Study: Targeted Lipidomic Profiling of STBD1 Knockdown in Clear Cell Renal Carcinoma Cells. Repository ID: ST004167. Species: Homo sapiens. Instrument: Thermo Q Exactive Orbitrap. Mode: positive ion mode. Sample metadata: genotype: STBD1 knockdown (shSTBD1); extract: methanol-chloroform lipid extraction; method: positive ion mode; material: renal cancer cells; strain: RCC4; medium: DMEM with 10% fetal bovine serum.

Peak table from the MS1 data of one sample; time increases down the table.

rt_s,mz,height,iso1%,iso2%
751,1000.7686,1.3e5,66,-
752,679.5865,4.4e5,44,-
752,852.6908,2.5e5,51,17
752,830.7101,1.4e5,53,-
752,1022.7497,1.2e5,56,-
752,802.5711,6.8e4,61,-
752,836.6410,6.1e4,-,-
752,618.6192,5.5e4,-,-
752,639.5930,4.7e4,-,-
752,870.5590,2.3e4,-,-
754,758.6070,3.9e5,53,-
754,776.6535,1.7e5,46,-
754,780.5894,1.2e5,48,-
754,682.6125,1.1e5,40,-
754,716.6198,5.1e4,-,-
754,737.5483,4.2e4,-,-
754,878.7009,2.6e4,-,-
756,956.7411,5.5e5,58,20
756,632.6349,4.0e5,50,-
756,802.6688,2.8e5,52,14
756,1064.7213,2.6e5,60,-
756,650.6455,2.1e5,46,-
756,1054.6924,1.6e5,60,49
756,721.5724,1.5e5,53,-
756,1081.7109,5.5e4,-,-
756,824.6493,5.2e4,62,-
756,798.6369,4.2e4,41,-
757,577.5176,5.5e5,37,-
757,656.5963,2.5e5,-,-
757,663.7134,2.2e5,46,-
757,508.5462,1.1e5,-,-
757,616.6038,5.9e4,-,-
757,705.6020,5.9e4,47,-
759,603.5332,4.5e5,40,-
759,1174.0569,1.1e5,74,-
759,537.5229,3.9e4,-,-
759,778.6604,2.7e4,-,-
759,900.6700,2.7e4,-,-
761,720.7349,2.7e5,56,-
761,619.6127,2.5e5,37,-
761,1138.8206,2.3e5,71,27
761,1160.8028,1.9e5,72,-
761,641.5946,8.7e4,-,-
761,706.7191,8.7e4,-,-
761,646.6107,7.9e4,53,-
761,1200.0727,7.8e4,91,-
761,828.6848,6.4e4,59,-
761,871.8829,4.9e4,71,-
761,621.6660,4.6e4,-,-
761,734.6068,4.3e4,-,-
761,492.8852,2.5e4,-,-
761,243.9418,2.4e4,-,-
761,489.9457,2.4e4,-,-
762,635.5020,4.0e5,38,12
762,687.5147,3.5e5,40,9
762,760.6222,2.5e5,47,13
762,679.5631,2.2e5,45,-
762,579.5363,2.1e5,32,-
762,677.4864,1.4e5,32,30
762,653.5486,1.1e5,47,-
762,216.9228,8.7e4,-,-
762,749.4862,6.5e4,-,-
762,703.6272,6.3e4,-,-
762,750.4075,6.0e4,-,-
762,430.9144,5.9e4,-,-
762,681.5000,5.4e4,-,-
762,755.5033,5.3e4,-,-
762,420.8852,4.8e4,-,-
762,704.5057,4.1e4,-,-
762,817.4732,4.1e4,-,-
762,940.6015,4.0e4,-,-
762,218.9198,3.8e4,-,-
762,804.5850,3.4e4,-,-
762,414.8686,3.2e4,-,-
762,298.2742,2.6e4,-,-
762,272.9444,2.5e4,-,-
762,562.4031,2.5e4,-,-
762,271.1905,2.5e4,-,-
762,803.7028,2.5e4,-,-
764,874.6546,3.5e5,56,23
764,288.9221,2.0e5,-,-
764,1242.0829,1.8e5,98,41
764,841.7173,1.4e5,48,-
764,614.5729,1.3e5,-,-
764,896.6375,1.3e5,62,-
764,784.6221,9.4e4,41,-
764,782.6043,7.9e4,39,-
764,629.5486,7.6e4,-,-
764,278.8934,6.7e4,-,-
764,918.6188,6.5e4,41,-
764,436.4451,5.5e4,69,-
764,689.6447,3.5e4,48,-
764,488.8730,2.5e4,-,-
764,217.1052,2.5e4,-,-
764,731.7152,2.4e4,-,-
765,721.5971,9.7e4,49,-
765,683.5594,5.0e4,-,-
765,850.6695,3.7e4,-,-
767,671.5594,6.1e5,46,10
767,661.5177,3.8e5,48,14
767,1268.0999,1.3e5,79,39
767,640.5881,1.1e5,-,-
767,713.5313,9.2e4,47,-
767,666.6043,6.2e4,47,-
767,703.5031,4.4e4,-,-
769,870.6960,4.9e5,59,15
769,838.6866,3.0e5,26,-
769,658.6120,1.8e5,45,-
769,848.6948,1.7e5,60,-
769,636.6301,1.4e5,-,-
769,905.6712,1.1e5,61,-
769,687.5358,7.0e4,-,-
769,818.6647,6.6e4,-,-
769,866.6624,5.2e4,-,-
769,973.6589,4.0e4,-,-
769,963.6306,2.9e4,-,-
769,898.6411,2.9e4,-,-
769,1041.6457,2.2e4,-,-
770,892.6783,8.4e4,59,-
770,772.2755,6.4e4,-,-
772,655.6880,1.2e5,54,-
772,704.7044,3.4e4,-,-
774,822.6785,4.3e5,50,17
774,800.6991,1.7e5,-,-
774,920.7105,5.4e4,51,-
774,786.6377,3.5e4,-,-
775,844.6809,2.9e5,55,-
775,647.6454,7.2e4,-,-
775,867.6658,3.7e4,-,-
775,383.2790,2.4e4,-,-
777,749.7499,6.3e5,54,19
777,976.7669,4.9e5,73,20
777,735.7344,4.6e5,56,-
777,998.7487,4.2e5,46,23
777,838.7155,3.9e5,62,23
777,820.7035,1.7e5,72,-
777,652.6606,1.5e5,41,-
777,721.7187,1.5e5,-,-
777,654.6159,1.3e5,-,-
777,738.5991,1.3e5,-,-
777,612.6092,1.1e5,-,-
777,728.5697,9.9e4,-,-
777,894.6920,4.4e4,83,-
779,692.6669,6.4e5,51,11
779,706.6826,3.9e5,44,-
779,679.5852,8.9e4,-,-
779,773.6545,8.2e4,-,-
779,872.6119,6.7e4,47,-
779,363.3104,3.2e4,-,-
779,270.2426,3.0e4,-,-
779,465.4532,2.7e4,-,-
779,311.2579,2.6e4,-,-
779,460.2696,2.6e4,-,-
779,342.3088,2.2e4,-,-
780,828.6487,6.6e5,50,15
780,1482.3023,3.9e5,102,51
780,660.5692,1.7e5,47,-
780,264.2680,9.8e4,-,-
780,636.6293,9.2e4,-,-
780,502.3167,6.1e4,46,-
780,628.6007,5.5e4,-,-
780,227.2001,5.0e4,-,-
780,474.2855,4.1e4,-,-
780,722.5281,4.0e4,-,-
780,576.4181,3.7e4,-,-
780,819.6680,3.6e4,-,-
780,233.1535,3.4e4,-,-
780,213.1121,3.3e4,-,-
780,352.2462,3.0e4,-,-
780,708.5134,2.9e4,-,-
780,232.1155,2.8e4,-,-
780,330.3367,2.6e4,-,-
780,258.0977,2.6e4,-,-
780,265.2526,2.4e4,-,-
780,214.2529,2.3e4,-,-
780,263.1639,2.2e4,-,-
780,208.1333,2.2e4,-,-
782,1456.2874,6.5e5,85,-
782,666.6511,4.5e5,49,-
782,395.4057,4.3e5,58,-
782,902.6672,4.3e5,56,13
782,1266.2034,3.7e5,85,43
782,680.6664,3.2e5,29,-
782,856.7356,2.2e5,-,-
782,723.7340,2.2e5,-,-
782,709.7179,1.9e5,55,-
782,913.8182,1.7e5,69,-
782,745.7657,1.5e5,62,-
782,896.7110,1.3e5,62,28
782,614.6235,1.3e5,-,-
782,899.8031,1.2e5,48,-
782,679.7194,1.0e5,62,-
782,835.7658,8.8e4,-,-
782,586.5930,7.9e4,-,-
782,705.6012,7.3e4,50,-
782,695.7027,6.5e4,-,-
782,919.6572,6.1e4,-,-
782,857.5631,4.8e4,-,-
782,318.3002,4.3e4,-,-
782,253.1796,3.5e4,-,-
782,660.6767,3.4e4,-,-
782,262.1802,2.8e4,-,-
782,918.6949,2.6e4,-,-
782,336.3259,2.5e4,-,-
782,283.2821,2.5e4,-,-
782,513.4201,2.3e4,-,-
783,802.6331,6.7e5,50,15
783,892.6384,2.5e5,49,45
783,674.6454,1.3e5,-,-
783,473.2650,1.0e5,-,-
783,812.7834,8.1e4,56,-
783,283.2269,7.7e4,-,-
783,1038.6427,7.1e4,71,-
783,833.6763,7.0e4,-,-
783,208.6662,6.4e4,-,-
783,677.7287,6.1e4,-,-
783,459.2491,4.8e4,-,-
783,428.3848,4.7e4,-,-
783,1028.6133,3.7e4,-,-
783,914.5843,2.6e4,-,-
783,225.1483,2.4e4,-,-
783,330.2640,2.3e4,-,-
785,696.6271,2.5e5,55,-
785,824.6152,1.6e5,45,15
785,656.6340,1.0e5,-,-
785,846.5951,7.2e4,51,-
786,878.6650,2.4e4,-,-
788,843.7341,3.3e4,-,-
790,649.6332,5.8e5,-,-
790,686.5852,2.1e5,-,-
790,807.5425,9.0e4,60,-
790,749.7500,6.1e4,-,-
790,840.7033,4.2e4,-,-
790,356.9096,3.1e4,-,-
790,412.8538,2.5e4,-,-
791,817.7170,3.3e5,55,-
791,621.7027,9.9e4,-,-
791,907.3548,8.3e4,-,-
791,622.7066,7.6e4,-,-
791,409.9315,5.4e4,-,-
791,690.5067,2.6e4,-,-
791,213.1849,2.4e4,-,-
791,422.3035,2.4e4,-,-
793,947.2871,5.1e5,87,82
793,353.1121,2.6e4,-,-
793,758.5707,2.3e4,-,-
793,211.1329,2.2e4,-,-
795,641.6718,1.1e5,49,-
795,396.4089,7.2e4,-,-
795,410.8566,3.8e4,-,-
796,659.5593,5.6e4,-,-
796,834.7188,4.1e4,-,-
796,594.6751,3.9e4,-,-
796,697.5762,3.6e4,-,-
798,565.6866,7.0e4,-,-
798,565.6037,6.8e4,-,-
798,593.6714,6.2e4,-,-
798,695.6837,5.2e4,48,-
798,850.6294,2.3e4,-,-
799,862.7116,2.9e5,61,19
799,688.6011,1.5e5,-,-
799,840.7324,1.4e5,61,-
799,678.6770,4.1e4,-,-
799,751.7660,3.9e4,-,-
801,848.6951,1.2e5,51,-
801,818.8562,2.9e4,67,-
803,852.6700,2.2e5,58,-
803,904.6833,1.3e5,47,-
803,894.6552,1.0e5,59,-
803,662.5861,5.0e4,-,-
803,884.7125,3.5e4,70,-
803,829.7183,2.6e4,-,-
803,858.6961,2.3e4,-,-
804,410.4331,2.8e4,-,-
806,676.6613,3.7e4,-,-
806,698.6437,3.3e4,-,-
808,684.6280,4.9e5,48,11
808,691.7451,3.2e5,53,-
808,662.6459,1.9e5,46,10
808,644.6354,1.6e5,54,-
808,536.5776,1.1e5,45,-
809,668.6564,6.2e4,-,-
809,807.5437,5.9e4,49,-
809,690.6383,5.6e4,-,-
809,842.6655,3.0e4,57,-
811,829.6904,9.9e4,77,-
813,636.6305,4.8e5,43,12
813,618.6198,4.8e5,47,11
813,848.6968,4.0e5,55,17
813,826.7151,1.5e5,57,-
813,808.7043,7.2e4,60,-
813,707.5945,4.0e4,50,-
813,958.7704,3.8e4,70,-
814,816.6498,5.5e4,45,-
814,600.6093,4.3e4,-,-
816,1002.7839,8.5e4,58,-
816,1024.7658,6.9e4,-,-
816,786.6391,6.1e4,45,-
816,804.6856,3.4e4,-,-
816,735.5708,2.5e4,48,-
821,536.5776,2.1e5,40,-
821,831.7029,3.7e4,-,-
821,621.5226,3.1e4,-,-
823,605.5491,4.7e5,42,-
823,715.5461,1.4e5,46,-
823,695.6820,1.3e5,49,-
823,420.8854,6.6e4,-,-
823,705.5185,6.0e4,-,-
824,673.5751,3.6e5,45,11
824,663.5333,2.6e5,48,14
824,1272.1308,1.8e5,87,36
824,550.5931,4.8e4,-,-
824,856.7166,2.6e4,59,-
824,668.6192,2.3e4,-,-
826,699.5908,2.0e5,41,10
826,631.5646,1.4e5,40,-
826,437.1942,1.3e5,-,-
826,642.6025,5.8e4,-,-
826,473.2656,5.1e4,-,-
826,788.6540,4.8e4,52,-
826,689.5493,4.0e4,46,-
826,694.6356,3.0e4,-,-
829,964.9018,2.9e5,65,23
829,898.7270,2.5e5,55,19
829,845.8810,2.2e5,68,-
829,686.6432,8.3e4,60,-
829,664.6613,6.7e4,-,-
829,920.7094,4.5e4,-,-
831,846.6960,7.4e4,58,-
833,850.7115,1.0e5,58,-
834,660.6275,1.8e5,60,-
834,638.6452,1.5e5,-,-
834,894.6931,4.7e4,-,-
834,620.6349,4.5e4,-,-
834,1008.8007,2.9e4,-,-
834,924.7397,2.8e4,-,-
834,624.8483,2.7e4,-,-
834,227.1641,2.5e4,-,-
836,1022.3059,5.5e5,82,52
836,1021.3056,4.5e5,-,-
836,872.7112,2.9e5,63,22
836,288.9221,2.0e5,-,-
836,608.6346,1.1e5,-,-
836,725.6926,5.6e4,-,-
836,492.8847,3.7e4,-,-
836,921.7123,3.5e4,-,-
836,249.1849,3.4e4,-,-
836,344.2282,3.2e4,-,-
836,725.6059,3.1e4,-,-
836,604.5386,2.9e4,-,-
836,552.5078,2.6e4,-,-
838,676.6609,5.4e5,43,9
838,658.6502,4.1e5,54,16
838,856.6801,1.3e5,58,21
838,714.6159,5.9e4,-,-
838,720.6967,3.1e4,-,-
838,413.3244,2.6e4,-,-
838,422.8824,2.6e4,-,-
838,546.8320,2.4e4,-,-
839,570.5481,4.2e4,-,-
839,800.6894,4.1e4,54,-
839,577.5197,4.1e4,58,-
839,610.1849,3.1e4,58,-
839,702.5374,2.8e4,-,-
839,895.6963,2.8e4,-,-
839,556.8608,2.2e4,-,-
841,840.7294,3.7e5,55,19
841,822.7188,1.9e5,44,-
841,656.6316,1.6e5,47,-
841,695.7410,4.2e4,-,-
841,685.5515,3.6e4,-,-
841,803.7832,3.2e4,-,-
841,295.9566,3.1e4,-,-
841,206.1538,2.6e4,-,-
841,391.3418,2.5e4,-,-
841,380.3373,2.5e4,-,-
841,343.2481,2.4e4,-,-
841,672.5302,2.3e4,-,-
841,241.1433,2.3e4,-,-
841,256.2997,2.2e4,-,-
843,694.6820,5.9e5,50,14
843,737.7497,5.6e5,58,-
843,708.6978,3.4e5,45,-
843,852.6461,3.3e5,55,14
843,740.6146,2.1e5,52,-
843,874.6271,2.0e5,59,15
843,723.7342,1.6e5,45,-
843,614.6236,1.5e5,-,-
843,730.5858,1.5e5,36,32
843,942.6159,8.1e4,35,-
843,264.2680,7.8e4,-,-
843,689.6445,7.3e4,-,-
843,473.2654,5.4e4,-,-
843,603.5355,4.8e4,-,-
843,459.2490,4.6e4,-,-
843,757.6047,4.2e4,-,-
843,932.5864,3.9e4,-,-
843,352.2459,3.8e4,-,-
843,267.2317,3.3e4,-,-
843,1010.6037,3.2e4,-,-
